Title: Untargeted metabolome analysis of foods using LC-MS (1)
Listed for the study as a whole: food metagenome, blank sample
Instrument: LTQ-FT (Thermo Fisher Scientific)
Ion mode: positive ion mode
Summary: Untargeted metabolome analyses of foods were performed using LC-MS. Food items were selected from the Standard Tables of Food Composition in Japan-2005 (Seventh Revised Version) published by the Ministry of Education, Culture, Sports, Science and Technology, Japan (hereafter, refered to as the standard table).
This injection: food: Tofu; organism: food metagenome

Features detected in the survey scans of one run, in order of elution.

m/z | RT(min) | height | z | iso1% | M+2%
969.177 | 47.14 | 4.1e6 | - | - | -
776.541 | 47.14 | 3.7e6 | 1 | 2 | -
775.542 | 47.14 | 3.2e6 | - | - | -
955.425 | 47.14 | 9.9e5 | 1 | 10 | -
955.175 | 47.14 | 6.7e5 | 2 | 136 | -
764.540 | 47.14 | 6.4e5 | 1 | 6 | -
1291.908 | 47.14 | 3.9e5 | 3 | 226 | -
764.139 | 47.14 | 2.5e5 | 1 | 70 | -
903.576 | 47.14 | 1.4e5 | - | - | -
1129.221 | 47.14 | 1.3e5 | 2 | 80 | -
1002.202 | 47.14 | 1.3e5 | 1 | 15 | -
843.093 | 47.14 | 1.1e5 | - | - | -
764.740 | 47.17 | 5.8e5 | 1 | 6 | -
764.340 | 47.17 | 5.6e5 | 1 | 15 | -
955.926 | 47.17 | 5.4e5 | 1 | 6 | -
764.940 | 47.17 | 4.3e5 | - | - | -
1135.752 | 47.17 | 2.2e5 | 1 | 19 | -
1001.951 | 47.17 | 1.9e5 | 1 | 29 | -
1135.501 | 47.17 | 1.4e5 | 2 | 136 | -
457.208 | 47.17 | 1.1e5 | 1 | 21 | -
801.760 | 47.20 | 2.2e5 | - | - | -
1136.253 | 47.20 | 1.4e5 | 1 | 12 | -
802.161 | 47.20 | 1.2e5 | - | - | -
1002.452 | 47.20 | 1.1e5 | - | - | -
665.283 | 47.23 | 2.3e6 | 1 | 34 | 4
801.560 | 47.23 | 1.8e5 | 1 | 31 | -
801.961 | 47.23 | 1.7e5 | - | - | -
1001.701 | 47.23 | 1.5e5 | 1 | 49 | -
639.155 | 47.44 | 7.3e5 | 1 | 25 | 4
656.184 | 47.44 | 1.2e5 | 1 | 27 | -
681.167 | 47.47 | 2.8e5 | 1 | 26 | 5
609.144 | 47.59 | 9.3e5 | 1 | 26 | 4
626.172 | 47.59 | 1.4e5 | - | - | -
1195.580 | 47.59 | 1.1e5 | 1 | 57 | 22
392.228 | 47.73 | 1.2e5 | 1 | 16 | -
1107.559 | 47.77 | 4.7e5 | 1 | 54 | 15
945.508 | 47.77 | 1.4e5 | 1 | 47 | 14
526.219 | 47.90 | 2.6e5 | 1 | 23 | 3
798.357 | 47.96 | 8.0e5 | 1 | 19 | -
1137.572 | 47.96 | 7.2e5 | 1 | 58 | 16
798.958 | 47.96 | 6.8e5 | 1 | 2 | -
798.557 | 47.99 | 1.1e6 | 1 | 7 | -
997.945 | 47.99 | 1.0e6 | 2 | 61 | -
798.757 | 47.99 | 9.4e5 | 1 | 3 | -
997.696 | 47.99 | 7.6e5 | 2 | 120 | -
799.159 | 47.99 | 4.5e5 | - | - | -
798.158 | 47.99 | 3.6e5 | - | - | -
997.447 | 47.99 | 3.3e5 | - | - | -
964.674 | 48.05 | 1.7e5 | - | - | -
965.173 | 48.08 | 4.0e5 | 2 | 60 | -
964.924 | 48.08 | 3.2e5 | 2 | 131 | -
1253.623 | 48.08 | 1.1e5 | 1 | 68 | 27
727.897 | 48.28 | 6.3e5 | 2 | 78 | -
1121.577 | 48.31 | 2.5e5 | 1 | 58 | 18
597.285 | 48.34 | 4.3e5 | 2 | 66 | -
579.134 | 48.44 | 3.9e5 | 1 | 25 | 3
1107.562 | 48.47 | 1.3e5 | 1 | 62 | 18
440.248 | 48.53 | 1.7e6 | 1 | 16 | 1
862.463 | 48.53 | 9.9e5 | 1 | 36 | 8
845.439 | 48.53 | 2.8e5 | 1 | 37 | 8
717.319 | 48.53 | 1.4e5 | 1 | 32 | -
459.128 | 48.60 | 9.5e5 | 1 | 21 | 1
1237.624 | 48.67 | 2.3e5 | 1 | 55 | 19
975.515 | 48.96 | 8.7e5 | 1 | 50 | 12
899.432 | 48.96 | 2.5e5 | 1 | 47 | 11
656.314 | 48.99 | 6.3e5 | 2 | 63 | -
1311.623 | 48.99 | 4.1e5 | 1 | 66 | 21
489.139 | 49.03 | 2.0e5 | 1 | 21 | -
639.156 | 49.03 | 1.5e5 | 1 | 26 | 6
656.183 | 49.06 | 1.6e5 | 1 | 21 | 5
433.098 | 49.06 | 1.5e5 | 1 | 17 | -
415.087 | 49.06 | 1.1e5 | 1 | 15 | -
1107.558 | 49.18 | 1.0e6 | 1 | 54 | 15
685.319 | 49.22 | 1.3e5 | 2 | 72 | -
519.085 | 49.29 | 1.6e5 | - | - | -
519.112 | 49.44 | 2.8e7 | 1 | 21 | 4
1037.218 | 49.44 | 3.2e6 | 1 | 49 | 15
519.102 | 49.47 | 5.6e5 | 1 | 55 | 13
1127.257 | 49.60 | 2.8e5 | 1 | 52 | 17
1295.635 | 49.60 | 1.4e5 | 1 | 63 | 24
1323.630 | 49.60 | 1.3e5 | 1 | 64 | 26
609.146 | 49.63 | 1.5e5 | 1 | 24 | 4
521.129 | 49.92 | 2.9e5 | 1 | 21 | 3
1091.564 | 49.99 | 4.2e5 | 1 | 51 | 15
1253.621 | 50.02 | 1.4e5 | 1 | 64 | 21
743.350 | 50.13 | 1.2e5 | 1 | 37 | 10
994.428 | 50.16 | 1.3e6 | 1 | 52 | 12
1037.224 | 50.16 | 1.4e5 | 1 | 47 | 16
624.306 | 50.27 | 4.8e5 | 2 | 60 | -
1247.610 | 50.27 | 1.4e5 | 1 | 58 | 19
639.156 | 50.37 | 1.4e5 | 1 | 28 | -
478.228 | 50.46 | 4.0e5 | 1 | 18 | 1
443.191 | 50.46 | 2.1e5 | 1 | 18 | -
1251.638 | 50.60 | 3.9e5 | 1 | 62 | 23
943.527 | 50.60 | 1.2e5 | 1 | 45 | 14
521.128 | 50.77 | 4.2e5 | 1 | 21 | 2
609.145 | 50.81 | 2.4e5 | 1 | 27 | 5
975.517 | 51.05 | 4.8e5 | 1 | 49 | 15
1353.634 | 51.09 | 6.0e5 | 1 | 76 | 24
1107.559 | 51.09 | 5.7e5 | 1 | 55 | 18
1149.572 | 51.09 | 2.6e5 | 1 | 54 | 21
813.464 | 51.09 | 1.6e5 | 1 | 43 | 11
992.417 | 51.09 | 1.3e5 | 1 | 56 | 16
1354.139 | 51.09 | 1.2e5 | 1 | 42 | -
623.297 | 51.13 | 1.5e6 | 2 | 60 | -
1245.594 | 51.13 | 3.8e5 | 1 | 64 | 21
579.135 | 51.26 | 1.1e5 | 1 | 24 | 4
978.918 | 51.33 | 1.7e5 | 2 | 65 | -
978.669 | 51.33 | 1.2e5 | 2 | 132 | -
1091.565 | 51.48 | 1.3e5 | 1 | 54 | 19
1215.584 | 51.59 | 1.7e5 | 1 | 63 | 22
945.505 | 51.63 | 5.9e5 | 1 | 47 | 13
706.322 | 51.63 | 3.0e5 | 2 | 66 | -
1337.640 | 51.66 | 3.2e5 | 1 | 68 | 23
943.528 | 51.66 | 2.0e5 | 1 | 50 | -
1121.575 | 51.74 | 3.4e5 | 1 | 53 | 16
991.511 | 51.77 | 5.5e5 | 1 | 51 | 15
624.307 | 51.77 | 1.6e5 | 2 | 59 | -
959.523 | 51.77 | 1.1e5 | 1 | 46 | 17
1105.579 | 51.81 | 4.0e5 | 1 | 52 | 15
623.299 | 51.99 | 4.1e5 | 2 | 59 | -
1245.595 | 51.99 | 1.1e5 | 1 | 73 | -
649.288 | 52.03 | 1.2e5 | 1 | 37 | -
677.318 | 52.14 | 2.0e6 | 2 | 67 | -
1107.564 | 52.14 | 1.7e5 | 1 | 58 | 22
1353.538 | 52.14 | 1.6e5 | 1 | 73 | 16
379.124 | 52.14 | 1.3e5 | 1 | 15 | -
975.468 | 52.14 | 1.1e5 | 1 | 54 | 16
975.513 | 52.18 | 2.3e6 | 1 | 45 | 12
1353.634 | 52.21 | 1.1e6 | 1 | 90 | 27
1354.140 | 52.21 | 4.6e5 | 2 | 224 | -
974.920 | 52.27 | 4.5e5 | 1 | 15 | -
974.670 | 52.27 | 3.5e5 | 2 | 118 | -
975.421 | 52.27 | 2.5e5 | - | - | -
666.300 | 52.30 | 1.9e5 | 2 | 62 | -
974.421 | 52.30 | 1.4e5 | - | - | -
915.497 | 52.33 | 1.4e5 | 1 | 48 | 14
959.520 | 52.84 | 5.8e5 | 1 | 49 | 13
669.322 | 52.84 | 4.4e5 | 2 | 64 | -
1337.642 | 52.84 | 3.1e5 | 1 | 73 | 23
651.302 | 52.98 | 2.3e5 | 1 | 29 | 7
706.320 | 53.13 | 1.1e6 | 2 | 70 | -
991.513 | 53.13 | 1.6e5 | 1 | 47 | 14
1395.647 | 53.42 | 1.7e5 | 1 | 74 | 28
475.123 | 53.48 | 1.3e6 | 1 | 21 | 1
829.460 | 53.52 | 2.5e5 | 1 | 39 | 10
1091.558 | 53.56 | 2.2e6 | 1 | 48 | 13
1191.582 | 53.56 | 3.2e5 | 1 | 61 | 17
813.465 | 53.56 | 1.5e5 | 1 | 35 | 11
945.508 | 53.63 | 2.3e5 | 1 | 48 | 14
698.325 | 53.63 | 2.0e5 | 2 | 68 | -
649.286 | 53.88 | 3.9e5 | 1 | 29 | 6
975.515 | 53.99 | 5.3e5 | 1 | 50 | 12
645.312 | 54.07 | 1.5e5 | 2 | 68 | -
651.301 | 54.21 | 4.5e5 | 1 | 31 | 5
973.501 | 54.28 | 1.8e5 | 1 | 49 | -
959.517 | 54.32 | 1.1e6 | 1 | 49 | 12
596.293 | 54.54 | 5.8e5 | 2 | 59 | -
813.461 | 54.58 | 9.7e5 | 1 | 41 | 9
1191.577 | 54.62 | 8.3e5 | 1 | 64 | 15
1192.086 | 54.65 | 1.4e5 | 1 | 35 | -
945.508 | 54.65 | 1.2e5 | 1 | 50 | 12
1075.568 | 54.69 | 1.0e6 | 1 | 60 | 19
1395.644 | 54.77 | 6.5e5 | 1 | 83 | 24
1293.617 | 54.77 | 1.8e5 | 2 | 136 | -
1396.146 | 54.80 | 3.0e5 | 2 | 183 | -
975.516 | 54.84 | 8.1e5 | 1 | 49 | 13
1107.557 | 54.88 | 1.0e6 | 1 | 51 | 15
706.840 | 54.88 | 1.1e5 | 2 | 76 | -
1177.588 | 54.95 | 2.4e5 | 2 | 139 | -
959.519 | 55.06 | 9.7e6 | 1 | 53 | 16
941.514 | 55.06 | 2.2e5 | 1 | 49 | 18
471.260 | 55.06 | 1.1e5 | 2 | 52 | -
631.278 | 55.06 | 1.1e5 | 1 | 28 | 5
644.305 | 55.17 | 1.1e5 | 2 | 65 | -
991.514 | 55.24 | 1.3e5 | 1 | 60 | 16
1107.557 | 55.28 | 1.1e6 | 1 | 54 | 16
1395.645 | 55.28 | 6.6e5 | 1 | 76 | 24
698.326 | 55.28 | 2.8e5 | 2 | 71 | -
1396.148 | 55.28 | 2.2e5 | 2 | 224 | -
929.513 | 55.28 | 1.4e5 | 1 | 48 | 15
289.092 | 55.28 | 1.2e5 | 1 | 14 | -
975.515 | 55.32 | 1.3e6 | 1 | 51 | 14
783.453 | 55.42 | 1.9e5 | 1 | 40 | 9
1161.571 | 55.42 | 1.5e5 | 1 | 65 | 22
581.288 | 55.42 | 1.1e5 | 2 | 53 | -
415.123 | 55.45 | 1.3e5 | 1 | 16 | -
973.502 | 55.67 | 1.1e5 | 1 | 52 | -
1091.564 | 55.71 | 3.3e5 | 1 | 50 | 16
1033.520 | 55.82 | 9.7e5 | 1 | 49 | 13
1123.558 | 55.90 | 2.2e5 | 1 | 54 | 18
727.302 | 55.90 | 1.3e5 | 2 | 75 | -
727.326 | 55.93 | 4.9e6 | 2 | 72 | -
991.512 | 55.93 | 6.3e5 | 1 | 51 | 14
1453.655 | 55.97 | 3.1e5 | 1 | 83 | 31
255.065 | 56.06 | 7.9e5 | 1 | 12 | 1
1379.650 | 56.06 | 1.3e5 | 1 | 73 | 29
959.522 | 56.09 | 3.8e5 | 1 | 47 | 13
616.309 | 56.19 | 3.1e5 | 2 | 67 | -
1231.614 | 56.19 | 2.3e5 | 1 | 64 | 24
